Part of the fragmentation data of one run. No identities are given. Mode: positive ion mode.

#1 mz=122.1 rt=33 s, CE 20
-----
122.1:999
-----

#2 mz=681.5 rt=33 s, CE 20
-----
607.4:206
608.4:108
663.5:999
664.5:519
665.5:125
-----

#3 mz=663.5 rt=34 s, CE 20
-----
663.5:999
-----

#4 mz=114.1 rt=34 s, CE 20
-----
70.1:999
114.1:793
-----

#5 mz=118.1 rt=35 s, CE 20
-----
72.1:999
-----

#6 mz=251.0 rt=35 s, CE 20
-----
197.0:478
224.0:833
242.0:999
251.0:517
-----

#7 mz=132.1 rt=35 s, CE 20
-----
86.1:999
-----

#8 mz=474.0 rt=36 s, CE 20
-----
465.0:999
474.0:919
-----

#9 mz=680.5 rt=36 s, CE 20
-----
607.4:129
663.5:999
664.5:398
665.5:105
-----

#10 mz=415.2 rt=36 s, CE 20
-----
119.1:999
-----

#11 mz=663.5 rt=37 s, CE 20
-----
663.5:999
-----

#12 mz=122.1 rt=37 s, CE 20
-----
122.1:999
-----

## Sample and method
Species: Homo sapiens
Mass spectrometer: Bruker Impact II QqTOF
Sample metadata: material: serum; clinical group: compensated NAFLD-related cirrhosis; method: HILIC; SeQuant ZIC-pHILIC Column; Bruker Impact II QqTOF; chromatography: HILIC; SeQuant ZIC-pHILIC Column
Study: Cirrhosis-related metabolomics study
